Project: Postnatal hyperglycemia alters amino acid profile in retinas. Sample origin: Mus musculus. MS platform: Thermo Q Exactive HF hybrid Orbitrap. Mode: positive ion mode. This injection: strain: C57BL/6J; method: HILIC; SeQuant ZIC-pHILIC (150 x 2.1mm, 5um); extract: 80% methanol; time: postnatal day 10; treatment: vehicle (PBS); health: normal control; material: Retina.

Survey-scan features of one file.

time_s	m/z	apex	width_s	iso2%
1166	212.040	2.3e4	11	-
1166	331.016	2.2e4	51	-
1168	342.854	3.2e4	19	-
1176	252.163	1.2e5	24	-
1183	199.143	2.2e4	18	-
1184	164.930	1.6e5	248	-
1184	183.975	2.2e4	204	-
1186	142.948	1.8e5	230	-
1186	220.925	4.4e4	208	-
1186	217.950	2.5e4	45	-
1188	434.892	2.4e4	15	-
1194	180.044	8.5e4	258	-
1195	175.075	8.4e4	8	-
1201	175.202	2.6e4	34	-
1204	175.159	1.8e5	12	-
1206	175.076	2.3e5	8	-
1208	116.071	2.3e5	35	-
1208	185.172	1.1e5	17	-
1208	386.206	8.4e4	23	-
1208	276.074	2.4e4	21	-
1208	212.151	2.3e4	30	-
1208	74.109	2.2e4	70	-
1209	259.075	4.7e4	24	-
1210	158.092	1.1e5	28	-
1210	359.239	5.9e4	20	-
1210	167.103	2.9e4	24	-
1210	254.092	2.7e4	24	-
1212	219.082	2.6e5	24	-
1212	219.108	2.1e5	23	-
1212	188.176	1.3e5	208	-
1212	184.130	1.2e5	28	-
1212	349.230	7.3e4	17	-
1212	229.117	6.0e4	23	-
1212	122.085	4.1e4	31	-
1212	241.064	3.5e4	26	-
1212	319.030	2.1e4	21	-
1213	207.109	1.7e5	24	-
1213	70.066	5.0e4	56	-
1213	396.215	3.4e4	17	-
1213	325.047	2.7e4	23	-
1213	317.059	2.3e4	26	-
1214	175.161	2.5e5	20	-
1214	229.091	7.1e4	24	-
1216	295.077	2.2e4	27	-
1217	175.078	1.8e5	5	-
1217	138.105	7.3e4	27	-
1217	136.103	3.0e4	31	-
1220	185.081	1.0e5	7	-
1220	212.039	2.3e4	38	-
1221	127.098	9.6e4	23	-
1222	185.173	8.7e4	8	-
1226	74.086	2.1e4	33	-
1240	144.113	2.2e4	26	-
1243	190.131	2.3e4	22	-
1253	239.932	2.5e4	203	-
1254	137.984	1.1e5	236	-
1258	74.086	2.1e4	28	-
1263	145.108	2.6e4	42	-
1272	120.973	2.8e4	244	-
1275	72.081	1.7e5	568	-
1275	242.907	2.8e4	237	-
1276	142.939	8.3e4	236	-
1293	122.007	2.1e4	243	-
1296	193.095	3.4e4	162	-
1297	96.958	4.8e4	250	-
1298	183.965	2.3e4	232	-
1319	164.921	1.1e5	276	-
1327	375.937	2.3e4	131	-
1327	141.051	2.3e4	169	-
1332	382.316	5.5e4	297	-
1333	162.929	8.6e4	276	-
1333	123.041	7.8e4	549	-
1336	97.992	1.7e5	544	-
1336	197.017	4.0e4	225	-
1339	136.950	4.3e4	218	-
1340	157.170	2.0e5	115	-
1340	198.001	2.4e4	174	-
1341	203.955	7.7e4	271	-
1341	374.903	3.1e4	162	-
1343	72.081	1.9e5	79	-
1345	297.960	3.2e4	169	-
1354	418.893	2.8e4	165	-
1376	186.944	3.6e4	283	-
1379	219.983	2.6e4	209	-
1379	273.960	2.2e4	172	-
1384	74.108	2.3e4	32	-
1384	128.980	2.2e4	32	-
1386	202.921	1.7e5	242	-
1386	105.103	3.9e4	282	-
1387	204.913	5.7e4	244	-
1387	296.926	2.7e4	154	-
1392	74.086	2.4e4	77	-
1398	186.912	5.8e4	284	-
1398	226.904	3.9e4	246	-
1398	310.877	2.9e4	86	-
1399	268.893	8.4e4	228	-
1399	308.886	4.2e4	100	-
1399	270.884	4.1e4	151	-
1399	128.928	2.5e4	7	-
1399	266.897	2.3e4	94	-
1399	226.936	2.1e4	137	-
1401	374.858	2.8e4	87	-
1413	181.939	3.4e4	26	-
1413	128.927	3.0e4	17	-
1413	222.965	2.3e4	29	-
1423	128.980	2.9e4	14	-
1423	74.109	2.2e4	12	-
1428	116.082	3.9e4	39	-
1434	128.980	3.1e4	25	-
1434	74.109	2.1e4	23	-
1446	250.891	2.4e4	90	-
1448	484.896	2.8e4	78	-
1449	184.920	2.9e4	93	-
1452	74.086	2.3e4	40	-
1453	128.927	4.2e4	19	-
1463	464.883	1.2e5	43	-
1463	658.775	2.3e4	38	-
1465	698.793	2.2e4	41	-
1467	74.109	2.6e4	35	-
1469	128.928	4.6e4	12	-
1470	548.865	1.5e5	42	-
1470	643.839	3.5e4	36	-
1470	530.829	3.4e4	41	-
1470	727.821	3.2e4	28	-
1470	614.811	3.0e4	38	-
1470	811.804	2.7e4	31	-
1470	506.874	2.6e4	41	-
1470	420.867	2.3e4	43	-
1470	696.821	2.2e4	23	-
1472	800.813	8.4e4	36	-
1472	674.839	7.0e4	34	-
1472	758.821	5.2e4	34	-
1472	256.059	5.2e4	25	-
1472	789.821	3.9e4	32	-
1472	769.812	3.4e4	30	-
1472	895.786	2.4e4	30	-
1472	612.838	2.2e4	32	-
1473	632.848	1.3e5	39	-
1473	380.874	1.3e5	47	-
1473	442.901	8.8e4	45	-
1473	705.839	7.6e4	34	-
1473	747.830	6.5e4	31	-
1473	104.009	5.2e4	22	-
1473	537.874	4.4e4	39	-
1473	508.847	3.8e4	39	-
1473	926.786	3.4e4	31	-
1473	166.975	2.5e4	23	-
1473	822.794	2.2e4	38	-
1475	526.883	2.4e5	43	-
1475	234.077	2.3e5	223	-
1475	358.918	1.8e5	43	-
1475	402.882	1.5e5	45	-
1475	716.830	1.1e5	39	-
1475	663.848	1.0e5	32	-
1475	621.857	9.6e4	35	-
1475	147.998	8.4e4	24	-
1475	590.856	5.1e4	38	-
1475	842.804	5.0e4	30	-
1475	140.971	4.6e4	107	-
1475	601.848	3.6e4	34	-
1475	738.812	3.5e4	35	-
1475	831.813	3.4e4	30	-
1475	862.813	3.2e4	34	-
1475	915.795	2.8e4	30	-
1475	636.793	2.7e4	39	-
1475	853.794	2.1e4	31	-
1476	446.846	1.1e5	43	-
1476	694.848	7.7e4	41	9
1476	579.865	7.4e4	36	-
1476	778.831	5.0e4	41	-
1476	314.902	3.7e4	43	-
1477	274.936	2.2e5	28	-
1477	208.938	1.1e5	45	-
1477	252.928	7.0e4	49	-
1477	654.830	5.6e4	39	-
1477	212.033	4.4e4	21	-
1477	676.811	3.3e4	36	-
1477	873.804	2.9e4	32	-
1477	495.883	2.4e4	39	-
1477	559.856	2.3e4	42	-
1479	212.936	9.3e4	41	-
1479	128.981	8.3e4	8	-
1479	424.864	8.1e4	45	-
1479	552.810	4.9e4	42	-
1479	968.778	3.2e4	34	-
1479	946.796	2.3e4	36	-
1479	906.777	2.3e4	32	-
1483	610.866	1.1e5	43	-
1483	486.865	9.7e4	43	-
1483	884.795	5.8e4	34	-
1483	486.839	5.5e4	43	-
1483	957.786	2.2e4	27	-
1483	235.921	2.1e4	42	-
1484	570.847	6.3e4	41	-
1484	685.830	3.8e4	25	-
1484	592.829	3.4e4	39	-
1487	74.109	2.3e4	121	-
1488	132.077	6.7e4	5	-
1488	359.240	5.7e4	147	-
1490	128.928	5.2e4	15	-
1490	671.835	2.3e4	12	-
1490	682.826	2.3e4	12	-
1491	629.844	2.3e4	12	-
1493	640.835	2.5e4	10	-
1493	587.852	2.2e4	14	-
1495	356.856	6.7e4	13	-
1495	86.909	6.6e4	29	-
1495	396.848	3.6e4	11	-
1495	564.840	3.6e4	11	-
1495	648.822	3.5e4	10	-
1495	462.820	2.5e4	11	-
1495	732.804	2.2e4	14	-
1497	84.912	1.9e5	29	-
1497	290.884	1.2e5	11	-
1497	334.874	8.0e4	11	-
1497	542.857	6.8e4	13	-
1497	396.874	6.0e4	13	-
1497	480.857	3.4e4	10	-
1497	458.875	3.4e4	11	-
1497	418.856	3.0e4	13	-
1497	626.840	2.6e4	11	-
1497	502.839	2.3e4	11	-
1497	268.902	2.1e4	13	-
1498	250.892	2.5e5	13	-
1498	312.892	1.0e5	13	-
1498	228.910	4.3e4	13	-
1500	372.830	4.0e4	10	-
1500	374.892	3.2e4	14	-
1500	290.910	3.0e4	13	-
1500	474.849	2.8e4	10	-
1500	580.814	2.5e4	8	-
1501	306.858	8.5e4	9	-
1501	350.848	5.2e4	11	-
1501	558.831	4.6e4	10	-
1501	412.848	4.6e4	11	-
1501	496.831	2.4e4	10	-
1501	218.895	2.3e4	13	-
1501	412.823	2.1e4	10	-
1501	186.918	2.1e4	13	-
1502	266.865	2.1e5	11	-
1502	328.866	7.3e4	11	-
1502	574.806	4.2e4	10	-
1502	596.787	2.7e4	9	-
1502	390.866	2.5e4	10	-
1502	268.864	2.4e4	11	-
1504	322.832	5.7e4	10	-
1504	428.822	4.2e4	10	-
1504	366.822	4.1e4	10	-
1504	388.803	3.0e4	10	-
1504	612.761	2.3e4	9	-
1505	590.779	3.9e4	10	-
1505	306.884	3.9e4	13	-
1505	244.883	3.8e4	13	-
1505	202.892	3.5e4	13	-
1505	490.823	2.7e4	10	-
1505	528.779	2.5e4	9	-
1505	404.777	2.3e4	10	-
1507	282.839	1.8e5	13	-
1507	344.840	8.6e4	11	-
1507	122.946	6.7e4	56	-
1507	444.796	4.9e4	13	-
1507	80.954	4.6e4	56	-
1507	284.837	3.6e4	13	-
1507	406.840	3.1e4	13	-
1507	628.735	2.3e4	8	-
1507	420.751	2.3e4	14	-
1507	234.869	2.1e4	14	-
1508	322.858	6.7e4	60	-
1508	382.795	4.6e4	13	-
1508	338.806	4.2e4	13	-
1508	506.797	3.2e4	13	-
1508	544.753	2.5e4	13	-
1510	606.753	5.0e4	13	-
1510	644.709	2.4e4	14	-
1512	216.868	2.4e5	56	-
1512	298.813	2.1e5	53	-
1512	300.811	5.4e4	56	-
1512	662.681	2.1e4	26	-
1514	260.857	1.0e5	59	-
1514	360.813	9.9e4	53	-
1514	622.727	6.9e4	49	-
1514	460.770	5.7e4	52	-
1514	522.771	5.5e4	52	-
1514	398.769	4.4e4	50	-
1514	422.814	4.4e4	55	-
1514	660.683	4.1e4	45	-
1514	560.727	3.2e4	17	-
1514	362.811	3.0e4	53	-
1514	722.683	2.9e4	23	-
1514	462.768	2.1e4	50	-
1515	524.768	2.1e4	49	-
1517	624.725	3.2e4	26	-
1518	354.779	4.2e4	52	-
1520	94.913	1.1e5	5	-
1520	760.639	2.6e4	43	-
1521	94.946	1.3e5	7	-
1521	176.917	7.9e4	5	-
1522	162.899	2.4e5	62	-
1523	94.914	1.6e5	15	-
1525	288.006	8.0e4	48	-
1525	262.855	2.3e4	57	-
1526	94.947	1.8e5	12	-
1526	243.980	1.6e5	41	-
1526	476.744	1.5e5	32	45
1526	316.785	1.4e5	28	-
1526	176.917	1.2e5	20	-
1526	414.743	8.9e4	30	-
1526	440.786	7.8e4	28	-
1526	98.926	7.3e4	25	-
1526	540.742	6.2e4	35	-
1526	738.657	5.7e4	32	-
1526	576.700	5.3e4	35	-
1526	194.877	4.5e4	52	-
1526	838.613	3.7e4	30	-
1526	678.655	3.3e4	30	-
1526	372.751	3.2e4	34	-
1526	179.876	3.1e4	21	-
1526	178.916	2.6e4	24	-
1526	153.958	2.6e4	56	-
1526	452.699	2.4e4	35	-
1528	340.830	1.4e5	24	-
1528	234.839	1.4e5	24	-
1528	172.919	3.4e4	31	-
1529	277.094	2.9e4	50	-
1529	96.911	2.7e4	12	-
1529	178.829	2.6e4	5	-
1530	438.788	2.5e5	28	-
1530	238.875	1.8e5	23	-
1530	538.744	1.4e5	30	-
1530	378.785	1.3e5	28	-
1530	140.917	1.1e5	28	-
1530	640.699	8.2e4	30	-
1530	218.866	5.2e4	57	-
1530	240.873	4.2e4	23	-
1530	740.655	3.5e4	31	-
1530	840.611	2.8e4	30	-
1530	232.040	2.4e4	48	-
1530	876.569	2.4e4	25	79
1530	514.700	2.3e4	35	-
1531	180.871	1.8e5	21	-
1531	638.701	1.5e5	34	-
1531	370.753	7.2e4	34	-
1531	676.657	6.3e4	32	-
1531	375.214	4.0e4	57	-
1531	776.613	3.2e4	30	-
1531	416.741	3.2e4	37	-
1531	96.946	2.5e4	13	-
1531	178.917	2.2e4	13	-
1533	94.914	1.3e5	13	-
1534	94.913	1.5e5	13	-
1534	176.833	9.5e4	12	-
1535	176.916	5.3e4	16	-
1535	778.611	2.4e4	32	-
1535	245.979	2.2e4	42	-
1537	578.698	2.5e4	35	-
1538	198.922	9.0e4	45	-
1547	436.725	2.1e4	49	-
1550	644.709	2.7e4	15	-
1554	606.753	3.6e4	19	-
1554	444.796	3.5e4	17	-
1554	250.843	2.8e4	55	-
1554	506.797	2.4e4	17	-
1556	344.840	6.1e4	17	-
1556	338.806	3.5e4	15	-
1556	420.751	2.1e4	17	-
1557	282.839	1.3e5	17	-
1557	382.796	3.0e4	17	-
1560	200.894	2.4e5	15	-
1560	322.832	3.9e4	14	-
1560	234.869	3.6e4	21	-
1560	284.837	3.0e4	17	-
1560	306.884	2.9e4	15	-
1560	366.822	2.8e4	15	-
1560	428.822	2.8e4	15	-
1560	590.779	2.7e4	14	-
1561	266.865	1.1e5	19	-
1561	328.866	4.6e4	17	-
1561	244.884	2.6e4	19	-
1561	202.892	2.6e4	17	-
1561	350.848	2.5e4	17	-
1561	300.841	2.3e4	15	-
1561	574.806	2.2e4	12	-
1561	196.868	2.1e4	19	-
1567	209.069	3.3e4	63	-
1568	306.858	3.8e4	18	-
1568	178.903	3.6e4	29	-
1570	184.920	2.0e5	30	-
1570	218.895	5.7e4	30	-
1570	284.867	2.7e4	44	-
1570	228.910	2.2e4	32	-
1571	250.892	1.0e5	37	-
1571	312.892	4.6e4	29	-
1571	290.884	3.9e4	33	-
1571	180.894	3.1e4	34	-
1571	334.874	2.9e4	29	-
1571	180.904	2.6e4	26	-
1571	396.874	2.1e4	28	-
1607	212.039	2.2e4	32	-
1619	74.086	2.2e4	32	-
1676	212.039	2.3e4	75	-
1708	74.109	2.1e4	40	-
1710	212.151	2.3e4	47	-
1715	212.039	2.2e4	19	-
1755	212.039	2.3e4	22	-
